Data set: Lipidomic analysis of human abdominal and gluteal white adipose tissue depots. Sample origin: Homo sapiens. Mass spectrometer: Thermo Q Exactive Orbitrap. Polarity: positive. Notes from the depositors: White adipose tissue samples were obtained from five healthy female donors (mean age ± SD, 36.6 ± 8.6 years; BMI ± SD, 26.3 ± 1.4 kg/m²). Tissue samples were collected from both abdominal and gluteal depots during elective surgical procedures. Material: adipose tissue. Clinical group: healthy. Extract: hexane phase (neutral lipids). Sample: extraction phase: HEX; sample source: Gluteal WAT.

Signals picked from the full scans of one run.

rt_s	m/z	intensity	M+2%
725	722.5941	7.9e4	-
725	259.1910	7.2e4	-
725	457.2738	7.0e4	-
727	563.4661	9.8e5	-
727	392.2655	1.1e5	-
727	287.2419	7.1e4	-
730	724.6098	1.7e5	-
730	551.5527	1.2e5	-
730	414.1838	9.5e4	-
730	272.2226	7.0e4	-
733	657.4873	1.3e6	-
733	664.5889	5.6e5	-
733	601.5233	5.0e5	-
733	685.5205	3.7e5	-
733	619.5307	2.2e5	-
733	700.5751	1.6e5	-
733	340.2936	1.0e5	-
733	266.1733	8.3e4	-
735	436.3431	1.2e6	-
735	406.2809	6.2e5	-
735	337.2741	5.0e5	-
735	564.5000	3.0e5	-
735	569.4555	1.9e5	-
735	416.3744	1.7e5	-
735	684.5799	1.6e5	-
735	493.3514	1.6e5	-
735	689.5333	1.3e5	-
735	750.6260	1.2e5	-
735	404.3016	9.8e4	-
735	544.4248	8.6e4	-
735	754.6551	7.5e4	-
738	631.4708	1.3e6	-
738	626.5370	7.7e5	-
738	575.5046	5.1e5	-
738	605.4770	4.7e5	-
738	659.5062	4.6e5	-
738	683.4848	3.0e5	-
738	574.5420	2.2e5	-
738	647.4654	1.5e5	-
741	600.5214	7.7e5	-
741	631.4929	3.3e5	-
741	358.2016	2.5e5	-
741	621.4506	1.3e5	-
741	307.8574	7.8e4	-
743	934.8091	3.5e5	-
743	671.4873	2.6e5	-
743	939.7641	2.5e5	-
743	666.5320	2.0e5	-
743	603.4983	9.4e4	-
743	315.2537	7.9e4	-
746	579.4275	6.1e4	-
749	652.5528	3.8e5	-
749	662.5738	2.4e5	-
749	657.5096	2.2e5	-
749	908.7931	1.6e5	-
749	667.5303	1.5e5	-
749	577.4822	1.2e5	-
749	703.5464	9.1e4	-
751	704.0108	7.5e4	-
754	551.5524	2.5e5	-
754	573.5340	1.5e5	-
757	267.2324	7.8e4	-
760	393.2992	5.2e5	-
760	529.4631	4.5e5	-
760	597.4870	4.4e5	-
760	624.5579	2.6e5	-
760	629.5138	2.1e5	-
760	349.0608	9.4e4	-
760	725.6127	7.7e4	-
760	873.7753	7.5e4	-
760	424.2035	6.9e4	-
760	325.2014	6.5e4	-
760	341.2692	6.3e4	-
760	795.7276	5.6e4	-
762	922.2928	5.6e5	78
762	738.6259	4.1e5	-
762	769.5971	3.1e5	-
762	743.5815	2.6e5	-
762	678.5685	2.4e5	-
762	683.5241	1.5e5	-
762	553.3921	6.6e4	-
762	532.8834	6.2e4	-
765	603.4977	2.9e5	-
765	598.5420	2.1e5	-
765	609.5945	1.2e5	-
765	546.8326	8.5e4	-
765	359.2055	6.6e4	-
770	795.6129	3.4e5	-
770	644.5631	2.4e5	-
770	712.6091	2.0e5	-
770	649.5185	1.3e5	-
770	717.5655	1.3e5	-
770	279.1807	7.0e4	-
773	790.6571	4.6e5	-
773	577.4818	1.6e5	-
773	412.8541	8.4e4	-
773	491.3763	8.4e4	-
773	455.3145	7.7e4	-
773	505.3537	7.1e4	-
773	452.2349	6.7e4	-
776	764.6415	5.0e5	-
776	614.5367	2.6e5	-
776	714.5891	2.3e5	-
776	704.5833	1.8e5	-
776	469.3302	1.5e5	-
776	619.4924	1.4e5	-
776	536.1669	1.2e5	-
776	255.1960	9.0e4	-
776	253.1804	8.9e4	-
776	454.2939	8.6e4	-
776	396.9076	8.5e4	-
776	426.8427	8.0e4	-
776	454.8666	7.1e4	-
776	272.2225	7.0e4	-
776	480.8420	6.4e4	-
778	419.3528	9.6e5	-
778	531.4787	7.5e5	-
778	562.5208	4.7e5	-
778	662.5740	1.6e5	-
778	415.1067	9.2e4	-
778	385.1547	8.4e4	-
778	342.8693	7.8e4	-
778	561.1107	7.4e4	-
778	284.9107	6.6e4	-
781	640.5544	9.5e4	-
781	495.8349	8.5e4	-
781	836.7346	7.9e4	-
781	301.9008	7.8e4	-
781	312.2256	7.3e4	-
781	719.8546	7.1e4	-
784	442.3024	1.2e5	-
784	330.3373	8.5e4	-
784	513.4199	7.0e4	-
784	879.7477	6.8e4	-
786	591.3977	2.5e5	-
786	530.5160	1.3e5	-
786	535.4732	9.8e4	-
786	728.6087	8.4e4	-
786	725.5206	7.6e4	-
786	504.8609	6.9e4	-
786	838.7493	6.8e4	-
789	896.7145	1.1e6	-
789	901.6700	7.7e5	-
789	861.6775	2.1e5	-
789	644.4953	7.8e4	-
789	424.2035	7.1e4	-
792	336.1293	1.6e5	-
794	427.8475	9.5e4	-
794	768.6351	7.8e4	-
794	647.3842	6.7e4	-
797	478.8450	9.7e4	-
797	317.1156	9.3e4	-
797	709.8264	7.1e4	-
800	480.5153	1.6e5	-
800	516.3924	1.4e5	-
800	742.6202	1.2e5	-
800	372.1668	9.2e4	-
800	257.1000	6.8e4	-
802	687.5356	6.3e5	-
802	711.5151	5.3e5	-
802	682.5792	4.0e5	-
802	728.5809	3.0e5	-
802	596.6103	2.5e5	-
802	698.5937	2.2e5	-
802	703.5107	1.9e5	-
802	703.5481	1.9e5	-
802	818.1896	1.8e5	-
802	733.5375	1.7e5	-
802	778.6566	1.7e5	-
802	756.6384	1.7e5	-
802	754.6553	1.1e5	-
802	429.2612	1.0e5	-
802	328.3580	7.8e4	-
802	344.2436	7.8e4	-
802	908.7885	7.2e4	-
805	339.2897	1.4e6	-
805	603.5343	6.2e5	-
805	666.6041	5.7e5	-
805	782.6510	1.1e5	-
805	575.5044	8.7e4	-
807	667.5281	1.3e6	21
807	649.4818	1.7e5	-
807	901.8066	1.1e5	-
807	571.4608	8.9e4	-
807	340.3944	7.9e4	-
810	577.5195	1.1e6	-
810	661.5204	9.6e5	-
810	685.4981	9.4e5	-
810	313.2741	9.0e5	-
810	656.5620	5.2e5	-
810	521.3827	3.4e5	-
810	595.5309	3.0e5	-
810	702.4899	2.4e5	-
810	753.4874	2.1e5	-
810	675.4709	1.8e5	-
810	529.4624	1.6e5	-
810	352.2466	1.4e5	-
810	268.1994	1.0e5	-
810	266.1732	8.0e4	-
810	261.2218	7.4e4	-
813	394.3025	1.6e5	-
813	779.6597	9.6e4	-
813	704.0104	8.6e4	-
813	537.3566	8.5e4	-
813	391.1080	7.3e4	-
815	441.2987	3.6e5	-
815	469.3940	7.4e4	-
815	932.7932	7.4e4	-
815	257.1371	7.2e4	-
818	591.4973	1.4e6	-
818	586.5421	5.4e5	-
818	607.4714	1.8e5	-
818	302.1450	1.6e5	-
818	551.5042	1.1e5	-
818	308.2802	1.0e5	-
821	633.5083	5.6e5	-
821	811.6441	9.0e4	-
821	717.5649	8.6e4	-
821	408.2313	8.4e4	-
821	259.1910	8.2e4	-
823	996.3118	3.1e5	-
823	998.3109	2.4e5	-
823	341.2692	7.9e4	-
823	315.2537	7.6e4	-
826	936.8242	2.1e5	-
826	579.5839	1.9e5	-
826	780.6720	1.7e5	-
826	630.6197	1.0e5	-
826	401.2183	9.1e4	-
826	252.9977	8.2e4	-
829	272.2589	8.2e5	-
829	419.3164	5.1e5	-
829	708.6139	4.7e5	-
829	411.3995	3.3e5	-
829	481.4741	3.0e5	-
829	428.4262	2.5e5	-
829	343.2959	2.4e5	-
829	626.5732	2.2e5	-
829	642.5677	2.1e5	-
829	806.6884	1.7e5	-
829	631.5289	1.6e5	-
829	655.3367	1.3e5	-
829	433.3326	1.3e5	-
829	388.3430	1.1e5	-
829	459.3033	1.1e5	-
829	337.2743	1.0e5	-
829	411.1729	9.5e4	-
829	425.3661	9.4e4	-
829	682.3646	9.3e4	-
829	879.7470	9.1e4	-
829	560.4721	8.3e4	-
831	685.5393	9.5e5	-
831	646.6150	7.7e5	-
831	668.5981	4.2e5	-
831	701.5132	2.9e5	-
831	726.6251	1.9e5	-
831	476.3305	1.2e5	-
831	684.5763	9.0e4	-
831	375.3222	8.5e4	-
831	363.2535	8.3e4	-
831	255.1960	7.3e4	-
831	306.8523	6.4e4	-
834	832.7050	2.0e5	-
834	734.6287	1.9e5	-
834	820.7036	1.5e5	-
834	837.6591	1.3e5	-
834	464.3749	1.2e5	-
834	602.5723	1.0e5	-
834	279.1806	6.9e4	-
837	706.5993	1.3e6	-
837	792.6728	1.1e6	23
837	711.5549	8.7e5	-
837	797.6283	8.2e5	15
837	578.5886	6.4e5	-
837	727.5289	2.2e5	-
837	813.6027	2.0e5	-
837	341.2328	7.4e4	-
839	659.5242	9.1e5	-
839	675.4972	2.2e5	-
839	269.2267	1.2e5	-
839	796.7391	8.3e4	-
839	493.3899	7.3e4	-
842	771.6125	9.8e5	15
842	737.5713	3.4e5	-
842	559.5185	1.2e5	-
845	766.6569	1.3e6	16
845	787.5862	1.9e5	-
845	324.2175	1.3e5	-
845	359.2055	7.3e4	-
847	745.5974	2.1e5	-
847	369.8885	1.8e5	-
847	852.7969	1.1e5	-
847	852.7298	1.1e5	-
847	267.2324	9.2e4	-
847	317.8861	8.5e4	-
847	585.5293	7.7e4	-
847	426.8426	7.1e4	-
850	740.6414	3.7e5	-
850	579.5824	2.5e5	-
850	755.6551	2.2e5	-
850	777.6397	1.7e5	-
850	267.1724	1.4e5	-
850	422.3271	1.4e5	-
850	905.8371	1.3e5	-
850	507.1390	1.2e5	-
850	317.1156	1.1e5	-
850	385.8737	1.0e5	-
850	372.1669	1.0e5	-
850	396.9076	9.4e4	-
850	377.3269	9.2e4	-
850	902.7483	8.4e4	-
850	551.5051	8.0e4	-
850	495.8353	7.8e4	-
850	474.3436	7.0e4	-
853	429.2410	1.1e6	-
853	685.4374	9.5e5	13
853	701.4099	8.8e5	-
853	732.6145	6.5e5	-
853	701.5125	4.2e5	-
853	681.4215	2.9e5	51
853	300.8960	2.3e5	-
853	668.5841	1.6e5	-
853	312.3266	1.3e5	-
853	301.9008	1.1e5	-
853	546.8325	1.1e5	-
853	261.1116	9.8e4	-
853	457.2710	9.8e4	-
853	703.5095	9.4e4	-
853	328.3581	8.5e4	-
853	513.4201	6.9e4	-
856	399.1789	3.7e5	-
856	358.3686	1.7e5	-
856	414.1838	1.1e5	-
856	476.3589	8.8e4	-
856	561.1112	7.9e4	-
856	272.2225	7.5e4	-
858	620.5987	5.5e5	-
858	642.5833	3.9e5	-
858	351.1000	2.9e5	-
858	670.5627	1.2e5	-
858	272.9451	1.1e5	-
858	486.3801	1.0e5	-
858	719.8554	9.1e4	-
858	356.2892	7.9e4	-
864	464.8957	1.1e5	-
866	782.5843	4.4e5	-
866	765.5571	2.7e5	-
866	260.9930	1.6e5	-
866	337.2359	7.0e4	-
866	461.3655	6.9e4	-
866	371.2804	6.7e4	-
869	673.5380	8.5e4	-
869	576.5367	7.8e4	-
874	285.3352	7.6e4	-
874	341.2331	7.2e4	-
874	429.2614	7.0e4	-
874	325.2014	6.8e4	-
877	699.5555	1.1e5	-
877	558.8589	7.5e4	-
877	378.9014	7.0e4	-
880	666.6051	4.0e5	-
880	671.5608	3.2e5	-
880	694.6000	1.7e5	-
880	436.8721	1.1e5	-
882	493.1232	1.3e5	-
882	417.3465	1.2e5	-
882	571.9323	1.0e5	-
882	884.7365	9.5e4	-
882	432.3330	9.2e4	-
882	659.9850	8.1e4	-
882	725.5718	6.8e4	-
885	301.1416	9.6e5	-
885	393.2993	5.9e5	-
885	815.6745	1.3e5	-
885	289.2743	9.0e4	-
885	863.6775	7.9e4	-
885	480.8418	7.5e4	-
887	811.6418	1.1e5	-
887	257.1371	6.8e4	-
890	677.5135	3.6e5	-
890	451.2312	3.4e5	-
890	508.5467	2.5e5	-
890	784.6444	1.8e5	-
890	685.6176	1.4e5	-
890	789.6005	1.2e5	-
890	385.1548	9.6e4	-
890	385.2107	9.2e4	-
890	253.1805	8.2e4	-
890	563.8229	7.6e4	-
893	358.8547	9.2e4	-
893	536.1671	7.8e4	-
895	645.5443	1.3e6	-
895	640.5891	1.2e6	-
895	654.6174	6.7e5	-
895	638.6574	6.3e5	-
895	758.6311	2.4e5	-
895	763.5866	1.8e5	-
895	631.5553	1.6e5	-
895	889.6920	8.8e4	-
895	337.2355	7.9e4	-
